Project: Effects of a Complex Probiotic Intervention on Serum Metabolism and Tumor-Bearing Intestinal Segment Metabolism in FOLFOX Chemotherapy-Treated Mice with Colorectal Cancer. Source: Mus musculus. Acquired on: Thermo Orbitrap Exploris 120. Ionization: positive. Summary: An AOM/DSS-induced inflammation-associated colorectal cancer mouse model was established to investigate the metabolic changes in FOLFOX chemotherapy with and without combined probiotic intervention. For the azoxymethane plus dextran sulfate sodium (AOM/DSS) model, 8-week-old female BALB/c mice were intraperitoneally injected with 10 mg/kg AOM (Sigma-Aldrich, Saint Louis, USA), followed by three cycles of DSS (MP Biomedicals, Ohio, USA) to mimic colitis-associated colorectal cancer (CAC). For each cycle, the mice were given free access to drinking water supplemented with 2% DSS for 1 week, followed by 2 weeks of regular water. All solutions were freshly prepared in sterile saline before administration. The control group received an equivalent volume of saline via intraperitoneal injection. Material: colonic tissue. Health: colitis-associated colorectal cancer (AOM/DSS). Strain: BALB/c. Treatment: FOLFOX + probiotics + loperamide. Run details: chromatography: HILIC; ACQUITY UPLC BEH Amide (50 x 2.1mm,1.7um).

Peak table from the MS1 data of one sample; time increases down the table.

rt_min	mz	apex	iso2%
0.42	270.191	7.1e5	-
0.42	279.232	5.8e5	-
0.42	311.207	5.6e5	-
0.42	339.253	4.9e5	-
0.42	174.149	4.2e5	-
0.42	100.076	4.0e5	-
0.43	368.261	2.8e6	-
0.43	150.055	2.3e6	-
0.43	771.514	1.4e6	-
0.43	288.289	1.1e6	-
0.43	74.060	8.8e5	-
0.43	273.123	6.4e5	-
0.43	165.102	5.8e5	-
0.43	282.090	4.5e5	-
0.43	482.405	3.6e5	-
0.43	91.054	3.3e5	-
0.43	570.457	2.8e5	-
0.43	496.420	2.7e5	-
0.44	205.118	1.6e6	-
0.44	753.561	1.1e6	-
0.44	778.575	1.0e6	-
0.44	467.276	9.3e5	-
0.44	256.263	8.1e5	-
0.44	89.071	7.0e5	-
0.44	780.590	7.0e5	-
0.44	294.145	5.5e5	-
0.44	362.326	4.7e5	-
0.44	777.561	3.6e5	-
0.44	495.320	2.7e5	-
0.45	246.242	2.5e6	-
0.45	768.553	2.4e6	-
0.45	314.207	2.3e6	-
0.45	233.078	2.2e6	-
0.45	700.572	1.9e6	-
0.45	796.583	1.5e6	-
0.45	286.310	1.4e6	-
0.45	261.126	1.4e6	-
0.45	485.287	1.3e6	-
0.45	792.548	1.1e6	-
0.45	479.209	1.0e6	-
0.45	212.149	1.0e6	-
0.45	770.565	8.5e5	-
0.45	794.567	7.7e5	-
0.45	317.093	6.8e5	-
0.45	206.066	4.8e5	-
0.45	288.199	4.7e5	-
0.45	224.076	3.8e5	-
0.45	523.243	3.4e5	-
0.45	170.071	3.3e5	-
0.45	395.108	3.2e5	-
0.45	730.574	2.8e5	-
0.45	313.274	2.7e5	-
0.45	449.266	2.7e5	-
0.45	433.270	2.5e5	-
0.46	240.180	2.6e6	-
0.46	173.078	2.0e6	-
0.46	124.052	2.0e6	-
0.46	301.119	1.5e6	-
0.46	279.137	1.4e6	-
0.46	744.552	1.2e6	-
0.46	168.123	1.1e6	-
0.46	218.092	1.0e6	-
0.46	537.259	1.0e6	-
0.46	149.074	1.0e6	-
0.46	283.128	7.9e5	-
0.46	277.104	7.9e5	-
0.46	128.084	6.7e5	-
0.46	89.060	5.8e5	-
0.46	373.244	5.4e5	-
0.46	334.142	5.2e5	-
0.46	482.361	4.5e5	-
0.46	427.299	3.6e5	-
0.46	173.092	3.3e5	-
0.46	439.318	3.2e5	-
0.46	232.190	2.8e5	-
0.47	363.082	3.0e6	-
0.47	239.149	2.5e6	-
0.47	279.097	1.7e6	-
0.47	321.130	1.7e6	-
0.47	437.302	1.5e6	-
0.47	337.104	1.5e6	-
0.47	421.197	1.2e6	-
0.47	260.160	1.2e6	-
0.47	256.175	9.1e5	-
0.47	299.149	8.1e5	-
0.47	344.217	7.3e5	-
0.47	102.055	6.9e5	-
0.47	582.242	4.2e5	-
0.47	368.352	3.7e5	-
0.47	460.378	3.6e5	-
0.47	401.283	2.8e5	-
0.48	131.118	2.1e6	-
0.48	411.287	1.3e6	-
0.48	328.321	1.3e6	-
0.48	318.148	1.0e6	-
0.48	86.096	9.9e5	-
0.48	290.171	9.5e5	-
0.48	283.175	9.0e5	-
0.48	349.208	7.2e5	-
0.48	304.150	6.7e5	-
0.48	337.235	5.6e5	-
0.48	507.269	4.8e5	-
0.48	206.138	4.5e5	-
0.48	310.310	4.4e5	-
0.48	459.233	4.4e5	-
0.48	342.336	3.7e5	-
0.49	290.269	3.0e6	-
0.49	218.211	2.9e6	-
0.49	235.107	2.2e6	-
0.49	235.129	1.0e6	-
0.49	196.144	9.7e5	-
0.49	130.086	8.1e5	-
0.49	344.206	7.9e5	-
0.49	513.317	4.6e5	-
0.49	456.345	3.4e5	-
0.49	286.140	3.3e5	-
0.49	156.102	3.2e5	-
0.49	135.044	3.2e5	-
0.49	113.071	2.8e5	-
0.49	185.165	2.7e5	-
0.50	246.152	1.8e6	-
0.50	380.279	1.5e6	-
0.50	227.175	1.4e6	-
0.50	344.228	1.2e6	-
0.50	129.066	8.1e5	-
0.50	352.248	8.0e5	-
0.50	335.221	7.9e5	-
0.50	214.155	7.4e5	-
0.50	250.956	6.0e5	-
0.50	280.165	4.3e5	-
0.50	286.176	4.2e5	-
0.50	375.213	4.1e5	-
0.50	155.081	4.0e5	-
0.50	323.069	3.9e5	-
0.50	359.229	3.5e5	-
0.50	462.950	3.3e5	-
0.50	262.237	2.9e5	-
0.50	154.122	2.8e5	-
0.50	327.201	2.5e5	-
0.50	99.055	2.4e5	-
0.50	478.924	2.4e5	-
0.50	162.998	2.3e5	-
0.51	86.060	1.9e6	-
0.51	280.263	1.6e6	-
0.51	581.239	1.0e6	-
0.51	317.211	9.4e5	-
0.51	364.186	6.7e5	-
0.51	234.982	5.6e5	-
0.51	229.154	5.3e5	-
0.51	386.272	4.3e5	-
0.51	296.099	4.0e5	-
0.51	178.971	3.7e5	-
0.51	477.230	3.5e5	-
0.51	81.045	3.2e5	-
0.51	320.269	3.0e5	-
0.51	334.197	2.9e5	-
0.51	391.187	2.8e5	-
0.51	388.287	2.6e5	-
0.53	110.071	1.4e6	-
0.53	388.254	1.4e6	-
0.53	296.135	9.2e5	-
0.53	104.992	3.1e5	-
0.54	716.565	1.9e6	-
0.54	140.002	7.5e5	-
0.54	714.550	5.8e5	-
0.54	70.029	5.1e5	-
0.54	140.118	4.9e5	-
0.54	232.136	4.4e5	-
0.54	184.133	4.3e5	-
0.54	310.274	3.8e5	-
0.54	281.106	3.8e5	-
0.54	292.132	2.6e5	-
0.55	145.097	3.1e6	-
0.55	426.321	2.0e6	-
0.55	182.128	2.0e6	-
0.55	370.258	1.7e6	-
0.55	165.051	1.5e6	-
0.55	432.280	1.2e6	-
0.55	330.202	1.1e6	-
0.55	181.028	8.8e5	-
0.55	116.070	8.3e5	-
0.55	360.256	7.7e5	-
0.55	85.076	5.5e5	-
0.55	242.284	5.2e5	-
0.55	276.155	4.5e5	-
0.55	128.143	3.5e5	-
0.55	130.159	3.2e5	-
0.55	424.305	2.7e5	-
0.56	884.614	3.2e6	-
0.56	175.144	1.9e6	-
0.56	848.655	1.9e6	-
0.56	840.587	1.6e6	-
0.56	912.646	1.5e6	-
0.56	231.134	1.4e6	-
0.56	89.843	1.4e6	-
0.56	84.286	1.3e6	-
0.56	117.102	1.0e6	-
0.56	246.144	9.0e5	-
0.56	476.306	9.0e5	-
0.56	214.253	8.9e5	-
0.56	89.619	7.1e5	-
0.56	813.683	6.9e5	-
0.56	115.050	5.7e5	-
0.56	479.209	5.4e5	-
0.56	88.076	5.1e5	-
0.56	238.089	4.5e5	-
0.56	199.999	2.4e5	-
0.57	788.557	2.7e6	-
0.57	814.571	2.5e6	-
0.57	780.589	2.3e6	-
0.57	890.660	2.2e6	-
0.57	88.066	1.8e6	-
0.57	85.287	1.8e6	-
0.57	846.638	1.4e6	-
0.57	850.668	1.4e6	-
0.57	872.554	1.2e6	-
0.57	221.113	9.7e5	-
0.57	520.332	3.8e5	-
0.58	89.955	3.1e6	-
0.58	778.573	3.1e6	-
0.58	88.290	3.0e6	-
0.58	764.558	2.8e6	-
0.58	772.525	2.8e6	-
0.58	824.613	2.4e6	-
0.58	846.540	2.0e6	-
0.58	360.362	2.0e6	-
0.58	92.845	1.6e6	-
0.58	90.290	1.6e6	-
0.58	92.510	1.4e6	-
0.58	88.401	1.4e6	-
0.58	92.958	1.3e6	-
0.58	154.086	9.1e5	-
0.58	83.394	8.3e5	-
0.58	842.662	7.4e5	-
0.58	762.542	7.2e5	-
0.58	92.621	7.1e5	-
0.58	93.069	6.4e5	-
0.58	92.286	5.3e5	-
0.58	88.514	4.0e5	-
0.58	83.506	3.6e5	-
0.58	202.652	3.4e5	-
0.59	87.400	2.6e6	-
0.59	828.551	2.3e6	-
0.59	89.731	2.0e6	-
0.59	738.543	1.2e6	-
0.59	822.596	1.1e6	-
0.59	844.524	1.1e6	-
0.59	746.513	1.0e6	-
0.59	85.399	9.5e5	-
0.59	83.170	8.7e5	-
0.59	85.511	5.4e5	-
0.59	88.510	4.5e5	-
0.59	83.282	4.2e5	-
0.59	89.395	3.8e5	-
0.59	83.618	2.9e5	-
0.60	84.397	1.6e6	-
0.60	740.558	1.4e6	-
0.60	80.503	8.6e5	-
0.60	722.511	7.6e5	-
0.60	86.729	7.4e5	-
0.60	173.092	5.1e5	-
0.60	802.535	4.0e5	-
0.60	80.615	3.8e5	-
0.60	90.402	3.2e5	-
0.61	87.512	3.2e6	-
0.61	792.551	2.6e6	-
0.61	91.054	1.8e6	-
0.61	800.612	1.3e6	-
0.61	212.237	6.2e5	-
0.61	91.056	6.2e5	-
0.61	90.291	6.0e5	-
0.61	195.644	4.0e5	-
0.63	81.395	2.5e6	-
0.63	87.288	2.2e6	-
0.63	824.554	2.2e6	-
0.63	790.535	1.9e6	-
0.63	184.073	1.0e6	-
0.63	87.624	7.8e5	-
0.63	729.561	7.0e5	-
0.63	82.733	6.3e5	-
0.63	784.504	3.9e5	-
0.63	87.736	3.9e5	-
0.63	338.260	3.0e5	-
0.64	82.957	1.2e6	-
0.64	778.534	1.1e6	-
0.64	284.331	8.8e5	-
0.64	788.518	6.2e5	-
0.64	276.268	5.3e5	-
0.64	346.310	4.7e5	-
0.64	85.395	3.8e5	-
0.64	82.844	3.6e5	-
0.64	85.843	3.0e5	-
0.65	84.733	1.1e6	-
0.65	84.062	1.1e6	-
0.65	794.509	4.9e5	-
0.65	83.068	4.7e5	-
0.65	370.367	4.2e5	-
0.65	82.952	4.0e5	-
0.65	334.176	2.7e5	-
0.66	368.352	3.0e6	-
0.66	366.336	2.0e6	-
0.66	730.571	9.5e5	-
0.66	390.336	4.1e5	-
0.66	722.597	3.4e5	-
0.66	204.105	2.8e5	-
0.66	190.148	2.5e5	-
0.66	688.525	2.3e5	-
0.67	770.564	3.0e6	-
0.67	702.542	2.7e6	-
0.67	318.279	1.6e6	-
0.67	728.558	1.5e6	-
0.67	700.525	1.4e6	-
0.67	340.320	1.1e6	-
0.67	79.842	6.0e5	-
0.67	256.299	4.8e5	-
0.67	189.644	3.4e5	-
0.67	698.512	2.5e5	-
0.67	84.947	2.5e5	-
0.68	372.243	2.4e6	-
0.68	752.518	4.6e5	-
0.68	82.728	4.2e5	-
0.68	82.953	3.7e5	-
0.68	783.067	3.4e5	-
0.68	302.305	3.3e5	-
0.68	82.281	3.1e5	-
0.68	762.513	2.8e5	-
0.69	108.055	1.9e6	-
0.69	184.206	1.2e6	-
0.69	738.506	1.0e6	-
0.69	168.113	1.0e6	-
0.69	674.510	9.2e5	-
0.69	81.171	7.6e5	-
0.69	312.289	5.0e5	-
0.69	770.060	4.0e5	-
0.69	79.953	2.9e5	-
0.70	81.619	3.1e6	-
0.70	81.507	2.6e6	-
0.70	720.587	2.5e6	-
0.70	770.509	1.7e6	-
0.70	728.520	1.7e6	-
0.70	690.543	1.6e6	-
0.70	81.731	1.3e6	-
0.70	704.557	9.9e5	-
0.70	228.268	7.6e5	-
0.70	302.171	5.0e5	-
0.70	314.305	4.8e5	-
0.70	664.526	4.3e5	-
0.70	771.066	4.0e5	-
0.70	758.061	3.9e5	-
0.70	81.842	2.8e5	-
0.70	782.059	2.6e5	-
0.70	688.491	2.6e5	-
0.70	862.628	2.5e5	-
0.71	88.112	1.6e6	-
0.71	78.505	1.5e6	-
0.71	150.055	7.1e5	-
0.71	78.616	6.0e5	-
0.71	348.326	4.2e5	-
0.71	99.092	4.1e5	-
0.71	317.181	3.2e5	-
0.71	80.062	3.0e5	-
0.71	774.635	2.5e5	-
0.71	676.491	2.4e5	-
0.72	692.558	3.0e6	11
0.72	678.506	2.0e6	12
0.72	692.521	1.4e6	-
0.72	714.506	1.0e6	-
0.72	113.071	8.9e5	-
0.72	750.599	6.1e5	-
0.72	702.506	5.6e5	-
0.72	826.597	4.3e5	-
0.72	691.509	4.0e5	-
0.72	184.133	3.5e5	-
0.72	676.527	3.2e5	-
0.72	78.281	3.1e5	-
0.72	801.583	3.0e5	-
0.72	678.542	2.8e5	-
0.72	163.042	2.7e5	-
0.72	242.113	2.6e5	-
0.74	300.191	2.1e6	-
0.74	358.227	1.1e6	-
0.74	168.065	1.1e6	-
0.74	99.055	4.9e5	-
0.74	170.081	3.9e5	-
0.74	81.045	3.7e5	-
0.74	811.665	3.4e5	-
0.74	320.145	3.0e5	-
0.74	299.080	2.5e5	-
0.74	111.091	2.4e5	-
0.74	190.089	2.4e5	-
0.74	347.192	2.3e5	-
0.75	529.529	5.6e5	-
0.75	198.185	5.0e5	-
0.75	509.288	4.8e5	-
0.75	180.174	4.4e5	-
0.75	744.496	4.3e5	-
0.75	85.076	2.4e5	-
0.76	244.190	3.2e6	-
0.76	207.097	1.8e6	-
0.76	167.081	5.1e5	-
